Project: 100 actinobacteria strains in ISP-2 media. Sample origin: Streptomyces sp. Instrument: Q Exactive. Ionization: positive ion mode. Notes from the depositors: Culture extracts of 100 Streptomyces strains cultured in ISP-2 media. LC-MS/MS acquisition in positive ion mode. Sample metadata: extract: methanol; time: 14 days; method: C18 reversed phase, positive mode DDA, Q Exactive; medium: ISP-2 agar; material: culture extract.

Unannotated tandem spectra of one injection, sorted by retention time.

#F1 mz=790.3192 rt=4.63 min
[745.2619[999];487.1402[467];515.1347[212];746.2651[202];533.1456[100];488.1435[69];583.1855[25];516.1367[23]]

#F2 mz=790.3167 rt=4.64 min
[745.2617[999];487.1402[472];515.1346[215];746.2648[196];533.1458[96];488.1427[72];583.1837[40];516.1367[24]]

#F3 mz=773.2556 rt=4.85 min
[515.1348[999];773.2562[641];543.1296[214];561.1405[170];516.1377[142];583.1849[51];544.1325[39];373.0718[39];355.0612[38];497.1243[32];628.1832[24];562.1432[22]]

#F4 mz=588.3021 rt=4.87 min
[126.0913[999];374.1711[440];392.1816[300];588.3029[295];346.1761[284];197.1284[200];155.0815[153];129.1022[132];215.1393[77];221.0923[52];179.1177[46];375.1742[44];176.0704[43];460.2066[34];393.1848[28];127.0946[24];347.1799[22];374.1472[20]]

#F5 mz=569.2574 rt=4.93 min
[569.2582[999];219.1104[431];539.2475[260];343.1263[52];373.1373[44];540.2507[41];220.1143[16];237.1210[14];449.2367[11];244.0577[10]]

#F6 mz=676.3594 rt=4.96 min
[348.1555[999];100.0757[947];676.3571[846];462.2229[747];221.0921[597];562.2872[439];197.1284[371];366.1661[359];480.2337[324];129.1022[291];155.0815[283];215.1390[204];222.0760[194];214.1437[187];176.0706[186];462.1883[116];563.2904[109];434.1930[109];349.1594[109];463.2263[108];548.2621[89];179.1178[73];434.2290[64];318.1448[55];192.0654[54];214.1071[50];481.2387[42];480.1987[37]]

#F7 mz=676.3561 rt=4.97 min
[348.1554[999];100.0757[925];676.3557[902];462.2233[893];221.0921[554];562.2874[464];197.1284[371];480.2340[341];366.1660[317];155.0815[285];129.1022[258];214.1437[210];215.1390[208];222.0761[193];176.0705[168];463.2266[138];548.2603[127];349.1588[112];434.1926[111];563.2905[83];434.2285[78];179.1178[67];481.2380[59];318.1452[39];367.1689[39];335.1603[39];192.0656[38];462.1891[36]]

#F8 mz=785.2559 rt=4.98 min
[527.1349[999];785.2563[610];555.1298[210];528.1379[173];573.1404[171];556.1318[48];355.0611[48];583.1852[42];509.1249[37];373.0726[36];483.1454[28];640.1834[27];574.1412[23];543.1664[21]]

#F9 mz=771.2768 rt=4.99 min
[513.1556[999];771.2775[717];541.1508[228];559.1614[168];514.1591[134];483.1447[64];583.1852[38];355.0615[36];626.2043[24];542.1549[23];741.2673[22];560.1640[21]]

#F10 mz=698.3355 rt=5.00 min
[698.3375[999];668.3266[204];502.2159[156];219.1102[66];472.2056[61];669.3290[45];503.2201[26];566.2603[19];456.1991[18];484.1968[12];253.1525[12];123.0804[12];584.2676[10];219.0997[10];619.6060[10];547.0465[10];244.0582[10];471.7028[8];365.8341[7];151.1121[7]]

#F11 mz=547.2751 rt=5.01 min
[221.0922[999];333.1446[639];129.1023[344];305.1495[339];197.1284[302];155.0815[299];547.2762[253];351.1555[241];215.1392[235];334.1481[87];222.0957[76];179.1178[65];176.0706[64];188.0704[49];306.1528[41];123.0803[38];352.1587[36];198.1317[30];115.0752[27];303.1339[27];113.0596[24];171.1125[23];419.1809[22];216.1424[21]]

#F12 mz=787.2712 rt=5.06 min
[529.1506[999];787.2722[742];557.1456[218];575.1562[160];530.1533[122];511.1402[47];583.1851[40];373.0719[38];355.0612[38];558.1485[34];642.1983[26];576.1591[24]]

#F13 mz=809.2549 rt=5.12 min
[809.2542[999];597.1384[112];791.2462[40];551.1320[23];779.2405[23];566.1082[19];598.1424[15];533.1461[14];682.1870[10];172.9662[9];260.2182[9];488.5349[9];328.6792[8]]

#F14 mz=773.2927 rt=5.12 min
[515.1714[999];773.2934[724];543.1664[203];561.1771[173];516.1743[142];355.0615[40];544.1704[31];583.1848[29];562.1785[29];628.2216[23]]

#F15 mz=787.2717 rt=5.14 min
[529.1506[999];787.2722[763];557.1457[230];575.1564[167];530.1533[137];583.1863[52];511.1390[49];355.0611[49];558.1490[30];576.1592[27];373.0725[26];642.1996[20]]

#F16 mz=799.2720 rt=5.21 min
[541.1505[999];799.2720[748];569.1455[199];587.1562[154];542.1538[132];570.1495[38];583.1857[37];373.0724[35];355.0614[34];588.1583[30];654.1993[26];523.1418[25];497.1616[23];540.1593[22]]

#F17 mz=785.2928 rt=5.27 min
[527.1714[999];785.2930[786];555.1667[205];573.1769[184];528.1739[137];497.1610[114];543.1664[54];355.0616[42];583.1856[33];574.1791[30];767.2830[29];556.1683[26];509.1604[23];383.0552[22];483.1830[21];371.0569[20];592.2176[20]]

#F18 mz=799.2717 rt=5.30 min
[541.1505[999];799.2720[656];569.1453[191];542.1533[157];587.1560[148];583.1850[45];523.1396[38];355.0608[36];570.1483[35];497.1606[31];781.2620[30];654.1986[30];588.1587[26];373.0723[23]]

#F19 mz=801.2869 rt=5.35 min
[543.1662[999];801.2878[741];571.1612[214];544.1689[151];589.1719[147];583.1845[50];355.0611[47];572.1647[41];525.1558[38];373.0721[31];656.2137[26];590.1750[24]]

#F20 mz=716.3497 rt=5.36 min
[502.2185[999];100.0757[985];716.3503[858];221.0921[705];348.1554[680];254.1386[515];520.2289[479];197.1284[406];562.2872[293];129.1022[283];155.0815[283];484.2079[262];375.1550[236];176.0706[223];215.1393[212];366.1659[195];474.2233[192];698.3394[174];503.2224[157];434.1928[143];179.1180[105];588.2542[98];222.0766[94];456.2127[68];699.3420[60];563.2919[59];236.1281[51];349.1592[50]]

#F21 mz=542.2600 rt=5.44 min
[300.1342[999];542.2609[850];346.1398[752];328.1292[500];129.1022[459];197.1285[423];155.0815[378];215.1390[221];179.1178[126];414.1659[119];176.0705[98];301.1384[79];347.1431[76];329.1320[53];123.0415[30];123.0805[30];198.1317[28];415.1692[26];156.0852[24]]

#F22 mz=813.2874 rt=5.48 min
[555.1664[999];813.2879[727];601.1722[181];583.1578[178];556.1692[164];537.1562[38];355.0613[37];373.0717[35];795.2789[30];584.1613[30];668.2134[24]]

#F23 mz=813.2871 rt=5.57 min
[555.1663[999];813.2877[725];583.1578[182];601.1716[144];556.1693[140];511.1761[50];355.0613[42];584.1602[33];373.0723[32];537.1549[30];668.2131[26];602.1754[25];795.2761[22]]

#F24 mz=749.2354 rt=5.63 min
[491.1137[999];749.2354[392];537.1189[225];492.1168[141];519.1085[111];538.1215[48];565.1749[26];100.0757[24];348.1553[21];355.0603[21]]

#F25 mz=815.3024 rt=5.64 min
[557.1821[999];815.3036[749];585.1769[175];558.1848[160];603.1874[132];583.1857[53];355.0615[47];670.2293[32];373.0725[31];586.1812[27];604.1907[22];539.1712[20]]

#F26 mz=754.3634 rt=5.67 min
[754.3637[999];724.3531[189];558.2426[133];528.2316[64];566.2586[51];219.1105[49];725.3568[45];559.2460[24];512.2245[24];540.2192[15];536.2480[13];309.1786[10];509.2007[9];244.0578[9];567.2623[9];496.1931[7];529.2339[6];513.2261[5]]

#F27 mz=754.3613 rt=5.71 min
[754.3636[999];724.3529[180];558.2424[109];528.2311[58];219.1104[50];566.2593[39];725.3568[35];512.2237[27];536.2480[22];559.2452[17];540.2198[11];567.2637[9];509.2025[9];513.2256[6];529.2349[6];211.0941[5];309.1787[5]]

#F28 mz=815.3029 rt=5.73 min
[557.1823[999];815.3038[767];585.1772[206];558.1851[165];603.1877[135];355.0615[41];586.1805[35];583.1856[31];539.1706[28];670.2294[26];373.0720[25];604.1901[21]]

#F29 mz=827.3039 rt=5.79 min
[569.1823[999];827.3038[677];597.1772[192];615.1880[175];570.1855[152];583.1852[58];355.0620[47];598.1786[46];551.1721[32];373.0730[32];616.1931[27];797.2880[27];809.2925[21]]

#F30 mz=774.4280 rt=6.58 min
[100.0757[999];348.1555[768];774.4288[629];560.2963[586];221.0921[569];562.2871[381];197.1283[337];578.3074[300];129.1022[208];176.0707[203];155.0815[197];366.1661[192];756.4167[179];542.2856[178];215.1390[155];312.2167[146];561.2992[112];434.1912[100];433.2332[93];222.0757[80];179.1180[65];646.3343[64];123.0803[56];181.0837[46];543.2897[44];579.3096[44];294.2067[42];285.1234[37]]

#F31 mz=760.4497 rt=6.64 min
[100.0757[999];348.1554[957];546.3174[951];760.4489[871];528.3064[763];221.0921[706];742.4390[660];562.2872[532];197.1284[473];129.1022[293];366.1664[279];155.0815[267];280.2273[257];564.3277[255];743.4407[209];215.1390[195];298.2374[195];176.0703[189];434.1933[148];563.2910[143];547.3191[137];529.3107[125];401.2428[125];222.0767[110];179.1179[89];419.2541[89];349.1591[85];614.3432[77]]

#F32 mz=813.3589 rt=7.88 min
[555.2393[999];813.3605[610];601.2446[228];556.2422[164];583.2343[107];355.0613[51];583.1853[45];602.2468[36];584.2379[24];795.3497[23]]

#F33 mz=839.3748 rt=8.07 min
[581.2547[999];839.3758[534];627.2600[205];582.2577[180];609.2485[89];355.0610[65];579.5341[61];583.1848[37];628.2643[32];821.3663[24]]

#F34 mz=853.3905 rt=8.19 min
[595.2704[999];853.3916[559];641.2762[213];596.2739[200];593.5502[138];623.2648[81];355.0614[49];642.2795[46];583.1851[34];624.2699[30];708.3171[20]]

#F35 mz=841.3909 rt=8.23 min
[583.2703[999];841.3913[581];629.2758[210];584.2733[181];611.2653[100];355.0611[50];630.2782[40];583.1862[37];696.3167[24];823.3800[23]]

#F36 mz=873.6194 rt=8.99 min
[455.3132[999];441.2975[922];456.3166[174];442.3008[135];482.3243[39];496.3378[36];315.1566[26]]

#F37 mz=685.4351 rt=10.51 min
[685.4355[999];123.0415[117];181.0832[94];197.0785[55];209.0786[50];380.8192[43];253.1058[41];176.0404[41];380.9609[40];137.0574[39];310.9385[37];270.0701[34]]

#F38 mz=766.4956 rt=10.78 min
[766.4966[999];317.2063[122];167.9797[106];494.2620[87];303.1906[76];508.2773[48];226.0214[30];226.9512[26];429.2379[22];164.0084[21];723.4548[17];625.5167[13];443.2535[13];240.9671[12];451.2193[12];158.9641[10];603.5343[8];181.9956[8];120.9662[8];465.2375[7];318.2097[6];626.5242[6];495.2662[6];509.2814[5];480.2466[5];331.2224[5]]
